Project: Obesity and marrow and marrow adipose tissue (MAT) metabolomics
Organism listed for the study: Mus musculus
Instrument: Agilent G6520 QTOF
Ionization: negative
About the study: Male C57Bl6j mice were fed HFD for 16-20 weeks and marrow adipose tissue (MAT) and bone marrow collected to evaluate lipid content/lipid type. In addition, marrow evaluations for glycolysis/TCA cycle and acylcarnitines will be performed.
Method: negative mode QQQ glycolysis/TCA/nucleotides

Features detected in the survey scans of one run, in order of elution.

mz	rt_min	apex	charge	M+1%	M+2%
615.987	8.08	1.0e3	-	-	-
193.002	8.08	1.0e3	-	-	-
362.899	8.09	2.8e3	-	-	-
802.864	8.09	1.4e3	-	-	-
1028.652	8.09	1.2e3	-	-	-
296.926	8.11	1.7e3	-	-	-
198.974	8.11	1.7e3	-	-	-
364.978	8.11	1.7e3	-	-	-
542.827	8.11	1.2e3	-	-	-
240.881	8.11	8.3e2	-	-	-
420.941	8.11	8.3e2	-	-	-
591.018	8.13	1.9e3	-	-	-
486.892	8.13	1.8e3	-	-	-
640.834	8.13	1.1e3	-	-	-
776.774	8.13	1.1e3	-	-	-
656.897	8.14	3.0e3	-	-	-
704.887	8.14	2.8e3	-	-	-
680.862	8.14	2.6e3	-	-	-
168.077	8.14	2.3e3	-	-	-
826.846	8.14	1.5e3	-	-	-
738.992	8.14	1.4e3	-	-	-
1164.570	8.14	1.3e3	-	-	-
836.726	8.14	1.2e3	-	-	-
876.718	8.14	1.2e3	-	-	-
1106.598	8.14	1.1e3	-	-	-
608.986	8.14	1.1e3	-	-	-
898.760	8.14	1.0e3	-	-	-
647.851	8.14	8.4e2	-	-	-
650.870	8.14	8.2e2	-	-	-
882.732	8.16	1.4e3	-	-	-
844.850	8.16	1.4e3	-	-	-
752.797	8.16	1.2e3	-	-	-
942.685	8.16	1.2e3	-	-	-
436.866	8.16	1.1e3	-	-	-
1176.608	8.16	1.1e3	-	-	-
435.953	8.16	1.1e3	-	-	-
794.779	8.16	1.1e3	-	-	-
620.835	8.16	1.0e3	-	-	-
906.713	8.16	1.0e3	-	-	-
428.851	8.16	1.0e3	-	-	-
586.852	8.16	9.5e2	-	-	-
101.024	8.16	9.1e2	-	-	-
1053.631	8.16	8.9e2	-	-	-
1112.619	8.16	8.8e2	-	-	-
1129.592	8.16	7.9e2	-	-	-
306.937	8.18	2.9e3	-	-	-
580.897	8.18	2.5e3	-	-	-
662.886	8.18	2.4e3	-	-	-
628.842	8.18	2.1e3	-	-	-
768.841	8.18	1.5e3	-	-	-
428.021	8.18	1.3e3	-	-	-
874.708	8.18	1.2e3	-	-	-
1082.599	8.18	1.1e3	-	-	-
129.048	8.18	1.1e3	-	-	-
149.047	8.18	1.1e3	-	-	-
1056.629	8.18	9.8e2	-	-	-
551.942	8.18	9.7e2	-	-	-
1084.611	8.18	9.6e2	-	-	-
1078.612	8.18	9.5e2	-	-	-
450.817	8.18	9.4e2	-	-	-
1058.627	8.18	9.2e2	-	-	-
1144.587	8.18	9.1e2	-	-	-
340.937	8.18	8.9e2	-	-	-
924.682	8.18	8.4e2	-	-	-
444.982	8.19	2.5e3	-	-	-
564.874	8.19	2.3e3	-	-	-
580.905	8.19	2.1e3	-	-	-
1048.623	8.19	1.8e3	-	-	-
426.853	8.19	1.3e3	-	-	-
1024.642	8.19	1.3e3	-	-	-
1070.648	8.19	1.3e3	-	-	-
820.839	8.19	1.3e3	-	-	-
1158.580	8.19	1.1e3	-	-	-
982.663	8.19	1.1e3	-	-	-
1060.605	8.19	1.1e3	-	-	-
889.672	8.19	1.1e3	-	-	-
1019.630	8.19	9.8e2	-	-	-
1043.612	8.19	9.7e2	-	-	-
1178.590	8.19	9.6e2	-	-	-
820.996	8.19	8.2e2	-	-	-
762.854	8.21	2.1e3	-	-	-
576.906	8.21	1.9e3	-	-	-
446.898	8.21	1.7e3	-	-	-
552.860	8.21	1.7e3	-	-	-
792.798	8.21	1.4e3	-	-	-
1128.632	8.21	1.1e3	-	-	-
892.782	8.21	1.1e3	-	-	-
754.800	8.21	1.0e3	-	-	-
664.820	8.21	1.0e3	-	-	-
746.813	8.21	9.7e2	-	-	-
780.794	8.21	9.4e2	-	-	-
1096.613	8.21	9.2e2	-	-	-
117.068	8.21	9.1e2	-	-	-
900.721	8.21	8.9e2	-	-	-
158.062	8.21	8.9e2	-	-	-
965.668	8.21	8.6e2	-	-	-
1146.594	8.21	8.4e2	-	-	-
978.668	8.21	8.3e2	-	-	-
646.860	8.23	2.7e3	-	-	-
704.879	8.23	2.7e3	-	-	-
322.968	8.23	2.2e3	-	-	-
494.903	8.23	2.2e3	-	-	-
744.881	8.23	2.1e3	-	-	-
364.895	8.23	2.0e3	-	-	-
604.855	8.23	1.9e3	-	-	-
720.894	8.23	1.8e3	-	-	-
816.737	8.23	1.6e3	-	-	-
1000.620	8.23	1.4e3	-	-	-
976.640	8.23	1.4e3	-	-	-
1086.625	8.23	1.2e3	-	-	-
864.717	8.23	1.2e3	-	-	-
1072.616	8.23	1.2e3	-	-	-
610.882	8.23	1.2e3	-	-	-
898.733	8.23	1.1e3	-	-	-
506.840	8.23	1.1e3	-	-	-
1062.647	8.23	1.1e3	-	-	-
546.830	8.23	1.1e3	-	-	-
916.742	8.23	1.0e3	-	-	-
1105.603	8.23	9.7e2	-	-	-
1166.566	8.23	9.6e2	-	-	-
692.868	8.23	9.4e2	-	-	-
1186.574	8.23	8.3e2	-	-	-
550.864	8.24	2.4e3	-	-	-
404.970	8.24	1.7e3	-	-	-
534.891	8.24	1.6e3	-	-	-
172.958	8.24	1.5e3	-	-	-
840.761	8.24	1.4e3	-	-	-
648.869	8.24	1.3e3	-	-	-
734.809	8.24	1.3e3	-	-	-
812.729	8.24	1.1e3	-	-	-
658.867	8.24	1.1e3	-	-	-
958.680	8.24	1.1e3	-	-	-
1002.636	8.24	1.0e3	-	-	-
1020.641	8.24	9.6e2	-	-	-
694.810	8.24	9.5e2	-	-	-
941.669	8.24	7.9e2	-	-	-
728.828	8.26	1.8e3	-	-	-
696.935	8.26	1.7e3	-	-	-
588.839	8.26	1.6e3	-	-	-
556.856	8.26	1.6e3	-	-	-
1036.629	8.26	1.1e3	-	-	-
886.712	8.26	1.1e3	-	-	-
804.781	8.26	1.1e3	-	-	-
1050.626	8.26	1.1e3	-	-	-
948.668	8.26	1.0e3	-	-	-
566.969	8.26	9.7e2	-	-	-
1040.620	8.26	9.6e2	-	-	-
910.730	8.26	9.5e2	-	-	-
232.924	8.26	9.0e2	-	-	-
1108.585	8.26	9.0e2	-	-	-
388.940	8.28	3.1e3	-	-	-
696.981	8.28	1.7e3	-	-	-
592.936	8.28	1.4e3	-	-	-
1100.588	8.28	1.1e3	-	-	-
1192.558	8.28	1.0e3	-	-	-
1064.630	8.28	9.7e2	-	-	-
1044.624	8.28	9.6e2	-	-	-
988.694	8.29	1.3e3	-	-	-
936.667	8.29	1.2e3	-	-	-
698.839	8.29	1.1e3	-	-	-
460.844	8.29	9.9e2	-	-	-
1034.629	8.29	9.1e2	-	-	-
1098.582	8.29	8.5e2	-	-	-
796.816	8.29	8.1e2	-	-	-
686.854	8.31	2.0e3	-	-	-
604.846	8.31	1.7e3	-	-	-
533.985	8.31	1.4e3	-	-	-
942.679	8.31	1.2e3	-	-	-
387.947	8.31	1.1e3	-	-	-
129.045	8.31	9.8e2	-	-	-
658.906	8.31	9.3e2	-	-	-
1105.586	8.31	8.6e2	-	-	-
680.952	8.33	2.8e3	-	-	-
451.983	8.33	1.6e3	-	-	-
628.830	8.33	1.6e3	-	-	-
672.943	8.33	1.4e3	-	-	-
238.968	8.33	1.3e3	-	-	-
966.667	8.33	1.3e3	-	-	-
868.917	8.33	1.1e3	-	-	-
1176.593	8.33	1.1e3	-	-	-
647.864	8.33	1.0e3	-	-	-
526.817	8.33	8.8e2	-	-	-
1110.629	8.33	8.1e2	-	-	-
534.895	8.34	1.6e3	-	-	-
860.719	8.34	1.4e3	-	-	-
369.980	8.34	1.3e3	-	-	-
922.693	8.34	1.3e3	-	-	-
1074.595	8.34	9.4e2	-	-	-
176.046	8.34	9.3e2	-	-	-
956.725	8.34	9.3e2	-	-	-
912.685	8.34	8.9e2	-	-	-
207.069	8.36	1.9e3	-	-	-
143.026	8.36	1.7e3	-	-	-
564.794	8.36	1.3e3	-	-	-
1054.602	8.36	1.1e3	-	-	-
988.681	8.36	1.1e3	-	-	-
812.705	8.36	1.1e3	-	-	-
1064.618	8.36	1.0e3	-	-	-
1023.626	8.36	9.6e2	-	-	-
1168.573	8.36	9.2e2	-	-	-
1186.577	8.36	9.0e2	-	-	-
615.986	8.36	8.9e2	-	-	-
917.658	8.36	8.9e2	-	-	-
1029.607	8.36	8.5e2	-	-	-
1184.565	8.36	8.4e2	-	-	-
164.978	8.38	1.6e3	-	-	-
1000.632	8.38	1.4e3	-	-	-
836.729	8.38	1.3e3	-	-	-
844.818	8.38	1.2e3	-	-	-
864.701	8.38	1.2e3	-	-	-
516.787	8.38	1.2e3	-	-	-
1004.664	8.38	1.2e3	-	-	-
1188.551	8.38	1.2e3	1	78	-
932.742	8.38	1.1e3	-	-	-
1049.620	8.38	9.3e2	-	-	-
538.842	8.38	9.3e2	-	-	-
952.650	8.38	9.1e2	-	-	-
1016.638	8.38	9.0e2	-	-	-
1047.636	8.38	8.9e2	-	-	-
936.680	8.38	8.5e2	-	-	-
848.713	8.38	8.3e2	-	-	-
680.916	8.39	2.6e3	-	-	-
575.995	8.39	1.8e3	-	-	-
744.863	8.39	1.7e3	-	-	-
632.860	8.39	1.6e3	-	-	-
99.006	8.39	1.5e3	-	-	-
998.634	8.39	1.3e3	-	-	-
840.751	8.39	1.3e3	-	-	-
558.845	8.39	1.2e3	-	-	-
813.721	8.39	1.0e3	-	-	-
157.010	8.39	1.0e3	-	-	-
1194.558	8.39	8.1e2	-	-	-
428.932	8.41	2.2e3	-	-	-
508.856	8.41	1.8e3	-	-	-
638.853	8.41	1.7e3	-	-	-
282.890	8.41	1.5e3	-	-	-
620.844	8.41	1.1e3	-	-	-
694.814	8.41	1.0e3	-	-	-
1102.591	8.41	9.3e2	-	-	-
1162.556	8.41	9.3e2	-	-	-
746.797	8.41	9.2e2	-	-	-
1071.610	8.41	8.9e2	-	-	-
646.866	8.43	2.7e3	-	-	-
1024.626	8.43	1.2e3	-	-	-
906.702	8.43	1.1e3	-	-	-
1018.635	8.43	1.0e3	-	-	-
876.701	8.43	9.5e2	-	-	-
1001.625	8.43	9.4e2	-	-	-
622.825	8.44	2.3e3	-	-	-
1076.590	8.44	1.2e3	-	-	-
996.622	8.44	1.0e3	-	-	-
644.814	8.44	1.0e3	-	-	-
599.960	8.44	1.0e3	-	-	-
652.838	8.44	9.9e2	-	-	-
1040.607	8.44	9.8e2	-	-	-
1052.617	8.44	9.4e2	-	-	-
89.024	8.44	9.1e2	-	-	-
566.890	8.46	1.4e3	-	-	-
776.756	8.46	1.4e3	-	-	-
980.644	8.46	1.3e3	-	-	-
908.710	8.46	1.0e3	-	-	-
1056.615	8.46	9.2e2	-	-	-
902.685	8.46	9.1e2	-	-	-
664.814	8.46	9.1e2	-	-	-
517.955	8.48	1.3e3	-	-	-
1062.636	8.48	1.0e3	-	-	-
770.763	8.48	1.0e3	-	-	-
772.729	8.48	9.2e2	-	-	-
1049.605	8.48	8.9e2	-	-	-
1129.585	8.48	8.3e2	-	-	-
972.631	8.48	8.0e2	-	-	-
1050.608	8.49	1.0e3	-	-	-
217.030	8.49	1.0e3	-	-	-
1184.550	8.49	8.9e2	-	-	-
1032.618	8.49	8.2e2	-	-	-
1125.583	8.49	7.9e2	-	-	-
416.905	8.51	1.4e3	-	-	-
1038.623	8.51	1.1e3	-	-	-
989.635	8.51	8.3e2	-	-	-
1153.574	8.53	1.1e3	-	-	-
1144.582	8.54	1.1e3	-	-	-
652.823	8.54	1.1e3	-	-	-
1018.614	8.54	9.4e2	-	-	-
768.867	8.56	1.3e3	-	-	-
498.821	8.56	1.3e3	-	-	-
1052.604	8.56	1.0e3	-	-	-
1120.596	8.56	8.9e2	-	-	-
802.699	8.56	8.8e2	-	-	-
632.847	8.57	1.4e3	-	-	-
1192.560	8.57	1.3e3	-	-	-
966.653	8.57	1.2e3	-	-	-
1014.645	8.57	9.1e2	-	-	-
528.897	8.59	1.4e3	-	-	-
744.851	8.59	1.2e3	-	-	-
1178.552	8.59	1.2e3	-	-	-
924.671	8.59	1.2e3	-	-	-
1130.571	8.59	1.0e3	-	-	-
658.806	8.59	9.6e2	-	-	-
889.661	8.59	9.4e2	-	-	-
952.623	8.59	8.9e2	-	-	-
588.835	8.61	2.0e3	-	-	-
522.866	8.61	1.8e3	-	-	-
329.986	8.61	1.5e3	-	-	-
624.829	8.61	1.3e3	-	-	-
940.665	8.61	1.3e3	-	-	-
922.689	8.61	1.2e3	-	-	-
143.028	8.61	1.2e3	-	-	-
770.728	8.61	1.2e3	-	-	-
990.636	8.61	1.2e3	-	-	-
994.629	8.61	1.1e3	-	-	-
1038.606	8.61	1.1e3	-	-	-
996.615	8.61	1.0e3	-	-	-
1122.575	8.61	1.0e3	-	-	-
1078.575	8.61	1.0e3	-	-	-
542.830	8.61	9.9e2	-	-	-
1016.624	8.61	9.9e2	-	-	-
1044.610	8.61	9.0e2	-	-	-
1084.596	8.61	8.9e2	-	-	-
1077.594	8.61	8.9e2	-	-	-
868.798	8.61	8.8e2	-	-	-
1001.612	8.61	8.7e2	-	-	-
1155.566	8.61	8.5e2	-	-	-
1019.613	8.61	8.4e2	-	-	-
863.672	8.61	8.4e2	-	-	-
858.725	8.62	2.2e3	-	-	-
646.794	8.62	1.8e3	-	-	-
1096.592	8.62	1.4e3	-	-	-
758.760	8.62	1.4e3	-	-	-
946.684	8.62	1.2e3	-	-	-
876.687	8.62	1.2e3	-	-	-
592.849	8.62	1.2e3	-	-	-
575.997	8.62	1.1e3	-	-	-
1030.634	8.62	1.1e3	-	-	-
831.688	8.62	1.1e3	-	-	-
720.944	8.62	1.0e3	-	-	-
931.670	8.62	9.6e2	-	-	-
608.814	8.62	8.1e2	-	-	-
346.929	8.64	2.2e3	-	-	-
670.827	8.64	1.9e3	-	-	-
1070.646	8.64	1.6e3	-	-	-
922.672	8.64	1.6e3	-	-	-
1086.612	8.64	1.3e3	-	-	-
988.679	8.64	1.2e3	-	-	-
436.871	8.64	1.1e3	-	-	-
712.749	8.64	1.0e3	-	-	-
888.666	8.64	9.4e2	-	-	-
800.761	8.64	9.3e2	-	-	-
1163.546	8.64	9.0e2	-	-	-
1138.574	8.64	8.9e2	-	-	-
914.654	8.64	8.8e2	-	-	-
1168.573	8.64	8.6e2	-	-	-
686.853	8.66	1.8e3	-	-	-
882.717	8.66	1.7e3	-	-	-
730.715	8.66	1.5e3	-	-	-
486.892	8.66	1.4e3	-	-	-
752.750	8.66	1.4e3	-	-	-
860.692	8.66	1.4e3	-	-	-
884.691	8.66	1.3e3	-	-	-
818.713	8.66	1.1e3	-	-	-
832.690	8.66	1.1e3	-	-	-
811.677	8.66	1.0e3	-	-	-
1186.557	8.66	9.6e2	-	-	-
790.705	8.66	8.8e2	-	-	-
825.720	8.66	8.8e2	-	-	-
896.670	8.66	8.6e2	-	-	-
564.871	8.67	2.7e3	-	-	-
728.873	8.67	1.5e3	-	-	-
964.686	8.67	1.5e3	-	-	-
518.866	8.67	1.4e3	-	-	-
428.849	8.67	1.0e3	-	-	-
1166.545	8.67	1.0e3	-	-	-
1136.582	8.67	9.9e2	-	-	-
1108.579	8.67	9.0e2	-	-	-
1006.647	8.67	8.8e2	-	-	-
1078.591	8.67	8.8e2	-	-	-
834.844	8.67	8.2e2	-	-	-
1048.608	8.69	2.7e3	-	-	-
816.726	8.69	2.1e3	-	-	-
604.862	8.69	1.7e3	-	-	-
1134.602	8.69	1.7e3	-	-	-
1106.578	8.69	1.6e3	-	-	-
776.722	8.69	1.6e3	-	-	-
1047.613	8.69	1.4e3	-	-	-
1062.623	8.69	1.2e3	-	-	-
1194.557	8.69	1.0e3	-	-	-
759.699	8.69	1.0e3	-	-	-
754.747	8.69	9.6e2	-	-	-
238.965	8.69	9.6e2	-	-	-
1040.601	8.69	9.2e2	-	-	-
1012.663	8.69	8.8e2	-	-	-
580.904	8.71	2.3e3	-	-	-
1134.586	8.71	1.6e3	-	-	-
710.827	8.71	1.5e3	-	-	-
874.700	8.71	1.4e3	-	-	-
768.705	8.71	1.4e3	-	-	-
728.791	8.71	1.3e3	-	-	-
542.837	8.71	1.2e3	-	-	-
932.668	8.71	1.1e3	-	-	-
1038.623	8.71	1.1e3	-	-	-
787.679	8.71	1.0e3	-	-	-
